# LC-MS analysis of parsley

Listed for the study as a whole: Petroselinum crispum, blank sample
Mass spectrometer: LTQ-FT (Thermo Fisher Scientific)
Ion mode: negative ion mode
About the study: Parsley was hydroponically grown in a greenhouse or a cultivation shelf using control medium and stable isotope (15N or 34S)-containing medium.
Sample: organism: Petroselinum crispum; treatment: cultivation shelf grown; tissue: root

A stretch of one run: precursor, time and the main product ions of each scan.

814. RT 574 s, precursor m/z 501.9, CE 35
dominant [>60%]: 387.0 | major [25-60%]: 273.0, 387.9 | minor [5-25%]: 274.1 | trace [<5%]: 159.1

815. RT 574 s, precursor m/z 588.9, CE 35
dominant [>60%]: 542.8 | trace [<5%]: 273.0, 427.1, 431.1, 472.2, 475.1, 560.7, 579.7

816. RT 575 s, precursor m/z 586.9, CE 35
dominant [>60%]: 540.9 | trace [<5%]: 426.9, 441.3, 470.5, 472.7, 543.1

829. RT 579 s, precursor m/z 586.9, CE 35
dominant [>60%]: 541.0 | trace [<5%]: 272.8, 427.1, 473.3, 542.8

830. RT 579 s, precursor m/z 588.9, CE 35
dominant [>60%]: 543.0 | minor [5-25%]: 542.4 | trace [<5%]: 273.0, 361.0, 427.2, 428.9, 475.0, 544.8, 560.8

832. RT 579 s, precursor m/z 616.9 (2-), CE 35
dominant [>60%]: 502.9 | major [25-60%]: 501.9 | minor [5-25%]: 273.0, 386.9, 389.0, 500.9 | trace [<5%]: 274.1, 275.0, 387.9

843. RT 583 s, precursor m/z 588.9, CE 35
dominant [>60%]: 542.9 | minor [5-25%]: 475.0 | trace [<5%]: 427.0, 429.1, 459.0, 541.7, 542.3

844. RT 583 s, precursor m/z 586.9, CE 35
dominant [>60%]: 540.8 | minor [5-25%]: 427.0, 472.3 | trace [<5%]: 473.2, 514.3, 541.4, 542.2, 543.1, 544.3

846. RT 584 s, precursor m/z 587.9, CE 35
dominant [>60%]: 541.9 | minor [5-25%]: 473.3, 474.2, 540.8, 543.9

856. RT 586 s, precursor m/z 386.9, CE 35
dominant [>60%]: 273.0

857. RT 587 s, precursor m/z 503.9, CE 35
dominant [>60%]: 389.0 | major [25-60%]: 273.0, 275.0, 387.0, 388.1, 390.0 | minor [5-25%]: 274.0 | trace [<5%]: 159.0, 276.1

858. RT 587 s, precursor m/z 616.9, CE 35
dominant [>60%]: 503.0 | major [25-60%]: 500.9, 501.9 | minor [5-25%]: 273.0, 387.0, 387.9, 389.0 | trace [<5%]: 274.0, 275.0

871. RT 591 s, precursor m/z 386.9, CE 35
dominant [>60%]: 273.0

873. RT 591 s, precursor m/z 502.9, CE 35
dominant [>60%]: 388.0, 388.9 | major [25-60%]: 273.0, 274.0, 275.0, 386.9 | trace [<5%]: 159.0, 229.1

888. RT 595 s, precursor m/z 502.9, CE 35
dominant [>60%]: 388.0, 388.9 | major [25-60%]: 273.0, 274.1, 275.0, 387.0 | trace [<5%]: 159.0

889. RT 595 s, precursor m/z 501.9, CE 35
dominant [>60%]: 386.9 | major [25-60%]: 273.0, 388.0 | minor [5-25%]: 274.1 | trace [<5%]: 159.0

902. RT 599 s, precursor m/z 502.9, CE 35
dominant [>60%]: 388.0, 389.0 | major [25-60%]: 273.0, 274.0, 275.1, 387.0 | trace [<5%]: 159.0, 160.0

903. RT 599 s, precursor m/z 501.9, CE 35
dominant [>60%]: 386.9 | major [25-60%]: 273.0, 388.0 | minor [5-25%]: 274.1 | trace [<5%]: 159.0

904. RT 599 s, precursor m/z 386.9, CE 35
dominant [>60%]: 273.0, 274.1, 275.0

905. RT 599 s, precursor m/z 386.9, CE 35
dominant [>60%]: 273.0 | major [25-60%]: 274.0

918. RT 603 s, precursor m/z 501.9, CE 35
dominant [>60%]: 386.9 | major [25-60%]: 273.0, 387.9 | minor [5-25%]: 274.0 | trace [<5%]: 158.9

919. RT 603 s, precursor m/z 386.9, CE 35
dominant [>60%]: 273.0 | major [25-60%]: 274.0

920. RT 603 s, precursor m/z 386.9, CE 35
dominant [>60%]: 273.0, 275.0 | major [25-60%]: 274.0

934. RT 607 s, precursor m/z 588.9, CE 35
dominant [>60%]: 543.0 | minor [5-25%]: 475.0, 542.3 | trace [<5%]: 429.0, 442.9, 533.9, 544.7, 557.0

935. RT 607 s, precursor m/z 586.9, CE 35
dominant [>60%]: 540.7 | major [25-60%]: 472.0, 513.0, 514.1, 559.1 | minor [5-25%]: 470.9, 473.1, 484.9, 543.1

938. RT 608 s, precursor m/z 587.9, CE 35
dominant [>60%]: 473.3, 473.9, 542.2 | major [25-60%]: 541.0, 560.8 | minor [5-25%]: 443.3, 491.0, 550.3, 560.2

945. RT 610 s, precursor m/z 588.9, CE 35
dominant [>60%]: 543.0 | major [25-60%]: 542.3 | minor [5-25%]: 273.0 | trace [<5%]: 359.5, 414.7, 427.2, 428.9, 475.1, 544.9, 561.0

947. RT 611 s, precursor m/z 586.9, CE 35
dominant [>60%]: 540.9 | minor [5-25%]: 427.1, 542.7 | trace [<5%]: 457.8, 471.8, 472.6, 491.1, 496.9, 513.0

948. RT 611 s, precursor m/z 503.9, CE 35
dominant [>60%]: 389.0 | major [25-60%]: 273.0, 275.0, 387.0, 388.0, 390.0 | minor [5-25%]: 274.0, 276.1 | trace [<5%]: 159.0, 458.0

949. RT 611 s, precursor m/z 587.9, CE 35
dominant [>60%]: 541.9 | major [25-60%]: 543.2 | minor [5-25%]: 426.7, 540.8, 558.1, 560.1 | trace [<5%]: 174.9

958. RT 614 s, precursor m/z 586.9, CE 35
dominant [>60%]: 543.0 | minor [5-25%]: 272.9, 474.8, 560.9 | trace [<5%]: 174.8, 501.0, 514.8, 545.0

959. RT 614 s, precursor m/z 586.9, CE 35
dominant [>60%]: 540.9 | minor [5-25%]: 542.9, 569.1 | trace [<5%]: 273.4, 426.9, 429.0, 441.2, 473.0, 512.9, 557.8

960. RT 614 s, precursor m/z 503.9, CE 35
dominant [>60%]: 389.0 | major [25-60%]: 273.0, 275.0, 387.0, 388.2, 390.0 | minor [5-25%]: 274.0, 276.1 | trace [<5%]: 159.0, 459.0

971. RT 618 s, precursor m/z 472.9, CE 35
dominant [>60%]: 427.0 | trace [<5%]: 428.9

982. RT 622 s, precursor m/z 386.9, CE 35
dominant [>60%]: 273.0

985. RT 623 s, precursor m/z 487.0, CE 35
dominant [>60%]: 273.0 | minor [5-25%]: 373.2 | trace [<5%]: 159.0, 229.0, 333.2, 441.0

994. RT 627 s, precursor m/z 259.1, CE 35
dominant [>60%]: 213.1 | minor [5-25%]: 196.1, 231.0 | trace [<5%]: 139.9, 145.1, 214.1

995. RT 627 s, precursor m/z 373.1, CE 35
dominant [>60%]: 158.9 | major [25-60%]: 259.2 | minor [5-25%]: 114.9, 327.1 | trace [<5%]: 288.9, 329.0, 349.3, 355.2, 359.0

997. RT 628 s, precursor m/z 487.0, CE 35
dominant [>60%]: 273.0 | minor [5-25%]: 333.2, 372.6, 441.0 | trace [<5%]: 159.0, 170.9, 229.0, 373.4, 446.2, 470.2

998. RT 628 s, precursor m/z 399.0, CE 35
dominant [>60%]: 171.0, 324.9 | major [25-60%]: 245.2, 307.1, 325.9 | minor [5-25%]: 227.1, 284.8, 342.9, 353.0, 354.9

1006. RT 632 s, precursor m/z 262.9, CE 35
dominant [>60%]: 216.9

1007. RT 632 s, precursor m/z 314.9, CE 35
dominant [>60%]: 216.9 | major [25-60%]: 296.9 | trace [<5%]: 218.0

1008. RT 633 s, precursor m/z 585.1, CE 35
dominant [>60%]: 439.0 | major [25-60%]: 500.8 | minor [5-25%]: 370.1, 416.6, 439.9, 488.1, 504.6, 516.7, 520.9, 539.0

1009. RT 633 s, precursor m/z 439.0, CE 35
dominant [>60%]: 355.0, 393.0 | major [25-60%]: 254.9, 339.0, 341.0 | minor [5-25%]: 194.9, 293.0, 370.9, 394.9, 420.9

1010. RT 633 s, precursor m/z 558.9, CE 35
dominant [>60%]: 315.0, 412.7, 460.8 | major [25-60%]: 422.8, 474.9 | minor [5-25%]: 375.1, 380.8, 514.7, 542.0 | trace [<5%]: 558.9

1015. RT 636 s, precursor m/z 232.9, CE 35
dominant [>60%]: 96.9 | trace [<5%]: 164.9, 186.9

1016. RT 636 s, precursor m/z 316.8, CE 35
dominant [>60%]: 270.8 | minor [5-25%]: 219.0, 232.9 | trace [<5%]: 217.1, 218.0, 272.0, 298.9

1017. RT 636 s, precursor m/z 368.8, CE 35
dominant [>60%]: 232.9 | trace [<5%]: 270.8, 289.0

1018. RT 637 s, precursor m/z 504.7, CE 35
dominant [>60%]: 232.8 | minor [5-25%]: 368.9, 406.9 | trace [<5%]: 406.0, 421.0

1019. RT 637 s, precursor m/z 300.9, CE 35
dominant [>60%]: 254.9 | trace [<5%]: 217.0

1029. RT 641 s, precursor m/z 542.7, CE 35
dominant [>60%]: 406.8 | minor [5-25%]: 232.9 | trace [<5%]: 444.9, 458.8

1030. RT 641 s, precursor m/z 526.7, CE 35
dominant [>60%]: 390.8 | minor [5-25%]: 428.8 | trace [<5%]: 216.9, 233.0

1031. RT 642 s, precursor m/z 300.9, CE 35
dominant [>60%]: 254.9 | trace [<5%]: 187.0, 217.0, 232.9

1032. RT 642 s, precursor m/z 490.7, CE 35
dominant [>60%]: 407.0, 444.8 | major [25-60%]: 217.0 | minor [5-25%]: 218.9, 233.0, 234.9, 352.9, 354.9, 406.0, 467.9

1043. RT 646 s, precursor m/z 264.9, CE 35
dominant [>60%]: 180.9 | major [25-60%]: 218.9 | trace [<5%]: 96.8, 113.0

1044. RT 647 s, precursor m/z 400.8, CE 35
dominant [>60%]: 170.9, 172.3, 260.9, 263.0, 264.9, 317.0 | major [25-60%]: 227.9, 232.8, 308.2, 310.7

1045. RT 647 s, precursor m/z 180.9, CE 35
dominant [>60%]: 96.8 | trace [<5%]: 163.0

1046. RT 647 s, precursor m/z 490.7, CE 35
dominant [>60%]: 406.9 | minor [5-25%]: 216.9, 232.9, 312.7, 354.0, 355.0, 392.9, 405.6, 444.8, 467.9

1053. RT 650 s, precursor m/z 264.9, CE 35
dominant [>60%]: 180.9 | major [25-60%]: 218.9 | trace [<5%]: 112.9

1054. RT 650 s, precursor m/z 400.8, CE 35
dominant [>60%]: 260.9, 262.9, 317.0 | major [25-60%]: 171.0, 227.7, 264.8, 308.2 | minor [5-25%]: 244.3
